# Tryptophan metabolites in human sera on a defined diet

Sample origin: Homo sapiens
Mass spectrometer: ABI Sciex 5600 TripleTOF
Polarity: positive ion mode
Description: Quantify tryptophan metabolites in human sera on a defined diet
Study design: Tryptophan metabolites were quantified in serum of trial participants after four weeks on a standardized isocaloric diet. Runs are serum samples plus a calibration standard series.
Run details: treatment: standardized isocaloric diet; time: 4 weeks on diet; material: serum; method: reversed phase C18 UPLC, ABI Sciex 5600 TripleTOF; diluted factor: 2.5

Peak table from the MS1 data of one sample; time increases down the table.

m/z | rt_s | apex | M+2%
327.117 | 35 | 5.2e1 | -
111.127 | 35 | 5.1e1 | -
120.091 | 35 | 3.9e1 | -
123.091 | 35 | 3.6e1 | -
197.176 | 35 | 2.5e1 | -
149.966 | 37 | 2.4e2 | -
61.011 | 37 | 1.1e2 | -
125.996 | 37 | 7.6e1 | -
171.165 | 37 | 6.8e1 | -
109.084 | 37 | 4.2e1 | -
112.015 | 39 | 4.6e2 | -
188.194 | 39 | 2.2e2 | -
351.344 | 39 | 1.8e2 | -
182.981 | 39 | 1.7e2 | -
188.076 | 39 | 9.1e1 | -
112.085 | 39 | 7.3e1 | -
86.102 | 39 | 7.3e1 | -
113.068 | 39 | 4.9e1 | -
84.087 | 42 | 5.3e2 | -
161.144 | 42 | 5.1e2 | -
309.200 | 42 | 3.4e2 | -
173.095 | 42 | 1.9e2 | -
225.937 | 42 | 1.4e2 | -
133.108 | 42 | 1.4e2 | -
115.096 | 42 | 8.9e1 | -
251.189 | 42 | 6.4e1 | -
126.114 | 42 | 4.7e1 | -
180.116 | 42 | 3.3e1 | -
336.053 | 44 | 5.6e2 | -
335.162 | 44 | 5.2e2 | -
177.078 | 44 | 4.7e2 | -
169.111 | 44 | 4.2e2 | -
395.084 | 44 | 3.4e2 | -
404.048 | 44 | 3.1e2 | -
192.096 | 44 | 2.7e2 | -
492.939 | 44 | 2.5e2 | -
287.101 | 44 | 2.4e2 | -
393.128 | 44 | 2.2e2 | -
393.342 | 44 | 1.9e2 | -
351.139 | 44 | 1.8e2 | -
477.962 | 44 | 1.7e2 | -
233.123 | 44 | 1.3e2 | -
207.073 | 44 | 1.1e2 | -
245.075 | 44 | 1.0e2 | -
394.128 | 44 | 9.8e1 | -
275.192 | 44 | 9.7e1 | -
239.186 | 44 | 9.4e1 | -
492.093 | 44 | 8.0e1 | -
198.124 | 44 | 7.1e1 | -
201.094 | 44 | 7.0e1 | -
413.314 | 46 | 4.3e2 | -
423.095 | 46 | 2.3e2 | -
176.954 | 46 | 1.7e2 | -
304.293 | 46 | 8.2e1 | -
301.173 | 46 | 7.6e1 | -
486.061 | 46 | 7.4e1 | -
282.078 | 46 | 6.8e1 | -
193.104 | 46 | 5.5e1 | -
292.293 | 46 | 5.0e1 | -
364.972 | 48 | 6.3e2 | -
463.078 | 48 | 6.2e2 | -
310.947 | 48 | 5.7e2 | -
313.071 | 48 | 3.6e2 | -
472.045 | 48 | 3.4e2 | -
235.082 | 48 | 2.3e2 | -
268.057 | 48 | 1.6e2 | -
433.978 | 48 | 1.1e2 | -
421.164 | 48 | 7.9e1 | -
352.029 | 48 | 6.3e1 | -
377.136 | 48 | 6.2e1 | -
409.103 | 48 | 6.1e1 | -
172.076 | 48 | 4.7e1 | -
137.081 | 48 | 4.5e1 | -
226.264 | 51 | 3.5e2 | -
258.928 | 51 | 3.4e2 | -
343.064 | 51 | 2.0e2 | -
449.062 | 51 | 1.9e2 | -
185.061 | 51 | 1.2e2 | -
213.098 | 51 | 1.1e2 | -
90.703 | 51 | 9.9e1 | -
129.063 | 51 | 5.5e1 | -
175.958 | 51 | 4.3e1 | -
462.915 | 53 | 4.6e2 | -
380.943 | 53 | 3.5e2 | -
491.090 | 53 | 3.3e2 | -
394.920 | 53 | 2.3e2 | -
350.070 | 53 | 1.7e2 | -
242.189 | 53 | 1.5e2 | -
108.958 | 53 | 1.3e2 | -
421.321 | 53 | 1.2e2 | -
201.064 | 53 | 9.8e1 | -
179.082 | 53 | 8.2e1 | -
259.141 | 58 | 6.3e2 | -
138.065 | 58 | 3.8e2 | -
182.096 | 58 | 1.5e2 | -
331.249 | 58 | 1.4e2 | -
98.066 | 58 | 7.3e1 | -
97.036 | 60 | 5.5e2 | -
200.064 | 60 | 3.9e2 | -
127.050 | 60 | 3.8e2 | -
145.063 | 60 | 3.6e2 | -
155.094 | 60 | 9.4e1 | -
219.069 | 62 | 2.0e2 | -
148.110 | 65 | 3.1e2 | -
249.135 | 65 | 3.0e2 | -
155.059 | 67 | 6.3e2 | -
84.087 | 67 | 5.4e2 | -
112.965 | 67 | 3.9e2 | -
142.099 | 67 | 2.2e2 | -
103.046 | 67 | 1.9e2 | -
117.945 | 67 | 1.8e2 | -
141.971 | 67 | 1.5e2 | -
99.051 | 67 | 1.3e2 | -
143.044 | 67 | 1.2e2 | -
124.976 | 67 | 1.0e2 | -
139.053 | 67 | 8.6e1 | -
72.942 | 67 | 8.0e1 | -
56.967 | 67 | 6.8e1 | -
102.063 | 69 | 4.6e2 | -
56.053 | 69 | 3.8e2 | -
115.060 | 69 | 1.3e2 | -
181.068 | 69 | 1.0e2 | -
159.043 | 71 | 2.3e2 | -
204.083 | 74 | 4.4e2 | -
91.061 | 74 | 3.1e2 | -
187.082 | 74 | 2.0e2 | -
121.075 | 74 | 1.3e2 | -
243.110 | 76 | 3.5e2 | -
172.112 | 76 | 8.6e1 | -
269.116 | 78 | 5.7e2 | -
113.044 | 78 | 2.9e2 | -
219.040 | 78 | 2.5e2 | -
130.978 | 78 | 2.0e2 | -
192.977 | 78 | 1.1e2 | -
85.837 | 78 | 7.2e1 | -
140.999 | 78 | 5.6e1 | -
224.095 | 78 | 5.0e1 | -
165.106 | 78 | 2.9e1 | -
129.029 | 81 | 3.9e2 | -
128.044 | 81 | 1.6e2 | -
253.145 | 81 | 1.6e2 | -
170.028 | 81 | 1.3e2 | -
271.290 | 81 | 1.2e2 | -
356.112 | 81 | 8.9e1 | -
204.109 | 81 | 8.8e1 | -
216.075 | 81 | 8.7e1 | -
135.128 | 81 | 7.3e1 | -
161.111 | 81 | 5.6e1 | -
297.112 | 81 | 4.2e1 | -
270.306 | 85 | 9.0e1 | -
281.082 | 85 | 8.9e1 | -
169.113 | 85 | 7.3e1 | -
211.163 | 85 | 6.1e1 | -
121.112 | 85 | 4.6e1 | -
158.167 | 85 | 3.7e1 | -
255.260 | 85 | 3.5e1 | -
355.111 | 88 | 1.9e2 | -
256.994 | 88 | 1.5e2 | -
258.991 | 88 | 1.3e2 | -
369.393 | 88 | 1.1e2 | -
194.136 | 88 | 1.1e2 | -
200.094 | 88 | 1.0e2 | -
111.053 | 88 | 9.0e1 | -
223.087 | 88 | 8.4e1 | -
170.133 | 88 | 7.6e1 | -
373.142 | 88 | 7.1e1 | -
244.111 | 88 | 6.8e1 | -
159.129 | 88 | 6.7e1 | -
182.081 | 88 | 6.0e1 | -
147.127 | 88 | 5.5e1 | -
135.091 | 88 | 4.4e1 | -
188.109 | 88 | 4.3e1 | -
211.131 | 88 | 4.0e1 | -
395.373 | 88 | 3.9e1 | -
221.211 | 88 | 3.7e1 | -
371.141 | 90 | 4.2e2 | -
353.358 | 90 | 2.8e2 | -
149.037 | 90 | 2.7e2 | -
219.196 | 90 | 2.3e2 | -
217.130 | 90 | 2.1e2 | -
313.179 | 90 | 2.1e2 | -
181.070 | 90 | 2.0e2 | -
284.132 | 90 | 2.0e2 | -
383.337 | 90 | 1.6e2 | -
220.134 | 90 | 1.6e2 | -
341.134 | 90 | 1.6e2 | -
128.078 | 90 | 1.5e2 | -
257.273 | 90 | 1.5e2 | -
279.123 | 90 | 1.4e2 | -
282.310 | 90 | 1.4e2 | -
220.203 | 90 | 1.4e2 | -
231.108 | 90 | 1.3e2 | -
171.096 | 90 | 1.3e2 | -
114.100 | 90 | 1.3e2 | -
221.177 | 90 | 1.2e2 | -
234.116 | 90 | 1.2e2 | -
113.069 | 90 | 1.2e2 | -
114.064 | 90 | 1.2e2 | -
100.083 | 90 | 1.2e2 | -
163.093 | 90 | 1.1e2 | -
367.341 | 90 | 1.0e2 | -
127.159 | 90 | 1.0e2 | -
168.086 | 90 | 9.4e1 | -
226.284 | 90 | 8.9e1 | -
141.080 | 90 | 8.3e1 | -
171.164 | 90 | 8.1e1 | -
115.096 | 90 | 8.1e1 | -
128.118 | 90 | 7.9e1 | -
199.187 | 90 | 7.6e1 | -
115.063 | 90 | 5.8e1 | -
172.149 | 90 | 5.6e1 | -
117.065 | 90 | 5.2e1 | -
131.129 | 90 | 4.9e1 | -
199.124 | 90 | 4.5e1 | -
146.092 | 90 | 4.5e1 | -
83.092 | 90 | 3.4e1 | -
223.191 | 90 | 3.2e1 | -
84.050 | 92 | 4.2e2 | -
101.030 | 92 | 1.4e2 | -
185.108 | 92 | 6.8e1 | -
219.126 | 92 | 5.3e1 | -
199.055 | 92 | 3.8e1 | -
143.094 | 94 | 1.6e2 | -
111.126 | 94 | 5.1e1 | -
115.048 | 94 | 4.1e1 | -
101.032 | 97 | 1.1e2 | -
122.070 | 97 | 4.1e1 | -
55.057 | 97 | 2.4e1 | -
181.043 | 99 | 5.4e2 | -
127.050 | 99 | 5.1e2 | -
136.052 | 99 | 2.9e2 | -
85.035 | 99 | 1.6e2 | -
372.146 | 99 | 1.6e2 | -
230.163 | 99 | 1.4e2 | -
124.052 | 99 | 1.2e2 | -
169.211 | 99 | 1.1e2 | -
100.120 | 99 | 8.2e1 | -
104.080 | 99 | 6.9e1 | -
160.148 | 99 | 6.9e1 | -
139.089 | 99 | 6.4e1 | -
233.137 | 99 | 6.2e1 | -
213.111 | 99 | 6.0e1 | -
371.141 | 104 | 3.8e2 | -
154.064 | 104 | 2.3e2 | -
187.079 | 104 | 2.1e2 | -
297.290 | 104 | 2.1e2 | -
87.050 | 104 | 2.1e2 | -
129.065 | 104 | 1.9e2 | -
234.113 | 104 | 1.9e2 | -
125.107 | 104 | 1.9e2 | -
171.082 | 104 | 1.6e2 | -
258.162 | 104 | 1.6e2 | -
112.084 | 104 | 1.3e2 | -
342.140 | 104 | 1.2e2 | -
156.118 | 104 | 1.2e2 | -
221.175 | 104 | 1.2e2 | -
107.915 | 104 | 1.2e2 | -
139.124 | 104 | 1.0e2 | -
206.139 | 104 | 1.0e2 | -
85.107 | 104 | 9.6e1 | -
155.194 | 104 | 9.3e1 | -
108.053 | 104 | 8.7e1 | -
197.152 | 104 | 8.2e1 | -
147.042 | 104 | 8.1e1 | -
141.104 | 104 | 7.9e1 | -
180.085 | 104 | 7.8e1 | -
135.094 | 104 | 7.7e1 | -
114.982 | 104 | 6.7e1 | -
114.067 | 104 | 6.7e1 | -
373.315 | 104 | 6.4e1 | -
148.109 | 104 | 5.6e1 | -
353.358 | 106 | 3.4e2 | -
140.106 | 106 | 3.3e2 | -
184.114 | 106 | 2.1e2 | -
132.078 | 106 | 1.5e2 | -
90.062 | 106 | 1.4e2 | -
130.099 | 106 | 1.2e2 | -
95.058 | 106 | 1.0e2 | -
205.108 | 106 | 1.0e2 | -
203.992 | 106 | 1.0e2 | -
159.058 | 106 | 5.3e1 | -
211.166 | 106 | 4.9e1 | -
76.045 | 106 | 3.5e1 | -
81.039 | 106 | 3.3e1 | -
142.136 | 106 | 3.0e1 | -
143.015 | 106 | 2.9e1 | -
99.087 | 106 | 2.2e1 | -
148.946 | 108 | 6.0e2 | -
225.280 | 108 | 5.8e2 | -
391.331 | 108 | 5.6e2 | -
290.192 | 108 | 5.4e2 | -
384.350 | 108 | 4.2e2 | -
154.101 | 108 | 3.5e2 | -
80.055 | 108 | 3.5e2 | -
381.322 | 108 | 3.4e2 | -
131.941 | 108 | 3.0e2 | -
158.133 | 108 | 2.4e2 | -
59.053 | 108 | 2.3e2 | -
153.143 | 108 | 2.2e2 | -
195.140 | 108 | 2.0e2 | -
135.938 | 108 | 1.9e2 | -
98.069 | 108 | 1.7e2 | -
141.176 | 108 | 1.7e2 | -
354.363 | 108 | 1.7e2 | -
114.063 | 108 | 1.5e2 | -
101.070 | 108 | 1.4e2 | -
257.202 | 108 | 1.1e2 | -
113.117 | 108 | 1.1e2 | -
239.261 | 108 | 1.1e2 | -
90.911 | 108 | 1.0e2 | -
170.098 | 108 | 9.2e1 | -
230.126 | 108 | 8.0e1 | -
97.072 | 108 | 5.2e1 | -
88.083 | 111 | 4.0e1 | -
174.096 | 111 | 3.3e1 | -
163.056 | 111 | 2.6e1 | -
271.121 | 113 | 1.2e2 | -
171.097 | 113 | 9.4e1 | -
165.107 | 113 | 5.2e1 | -
119.097 | 113 | 4.1e1 | -
204.106 | 113 | 3.2e1 | -
186.131 | 115 | 6.0e1 | -
103.047 | 115 | 5.6e1 | -
177.071 | 117 | 5.4e1 | -
220.939 | 117 | 4.0e1 | -
150.944 | 120 | 1.9e2 | -
271.292 | 120 | 1.8e2 | -
341.129 | 120 | 1.7e2 | -
167.072 | 120 | 1.5e2 | -
235.194 | 120 | 1.3e2 | -
152.085 | 120 | 1.2e2 | -
143.047 | 120 | 9.9e1 | -
137.935 | 120 | 9.7e1 | -
100.047 | 120 | 9.3e1 | -
168.080 | 120 | 9.2e1 | -
133.115 | 120 | 9.1e1 | -
176.945 | 120 | 7.7e1 | -
113.142 | 120 | 7.7e1 | -
219.125 | 120 | 7.5e1 | -
158.169 | 120 | 5.4e1 | -
112.049 | 120 | 4.0e1 | -
207.194 | 120 | 3.3e1 | -
162.074 | 122 | 3.4e2 | -
133.941 | 122 | 2.4e2 | -
111.018 | 122 | 6.8e1 | -
373.137 | 122 | 5.7e1 | -
164.087 | 122 | 4.0e1 | -
174.973 | 122 | 3.5e1 | -
60.048 | 127 | 1.5e2 | -
94.073 | 127 | 1.4e2 | -
146.072 | 127 | 1.1e2 | -
146.132 | 127 | 3.5e1 | -
72.086 | 127 | 3.2e1 | -
154.981 | 127 | 3.1e1 | -
203.072 | 129 | 4.7e2 | -
141.972 | 129 | 4.5e2 | -
173.976 | 129 | 3.8e2 | -
391.327 | 129 | 3.7e2 | -
225.097 | 129 | 3.4e2 | -
247.990 | 129 | 3.4e2 | -
145.061 | 129 | 3.3e2 | -
141.001 | 129 | 3.3e2 | -
99.977 | 129 | 3.3e2 | -
149.106 | 129 | 3.1e2 | -
175.994 | 129 | 3.0e2 | -
160.111 | 129 | 2.9e2 | -
257.277 | 129 | 2.8e2 | -
98.992 | 129 | 2.8e2 | -
97.035 | 129 | 2.7e2 | -
465.498 | 129 | 2.7e2 | -
141.085 | 129 | 2.7e2 | -
110.069 | 129 | 2.6e2 | -
194.139 | 129 | 2.6e2 | -
219.198 | 129 | 2.6e2 | -
226.285 | 129 | 2.3e2 | -
126.066 | 129 | 2.3e2 | -
215.038 | 129 | 2.0e2 | -
367.342 | 129 | 1.9e2 | -
90.952 | 129 | 1.9e2 | -
159.129 | 129 | 1.9e2 | -
157.982 | 129 | 1.9e2 | -
113.044 | 129 | 1.9e2 | -
172.114 | 129 | 1.7e2 | -
167.123 | 129 | 1.6e2 | -
206.995 | 129 | 1.6e2 | -
135.958 | 129 | 1.6e2 | -
253.208 | 129 | 1.6e2 | -
161.026 | 129 | 1.6e2 | -
96.052 | 129 | 1.4e2 | -
138.067 | 129 | 1.3e2 | -
99.125 | 129 | 1.3e2 | -
111.129 | 129 | 1.2e2 | -
102.022 | 129 | 1.0e2 | -
87.951 | 129 | 9.5e1 | -
141.106 | 129 | 9.0e1 | -
126.981 | 129 | 8.5e1 | -
227.226 | 129 | 7.6e1 | -
369.357 | 129 | 7.6e1 | -
234.043 | 131 | 5.7e2 | -
203.992 | 131 | 3.0e2 | -
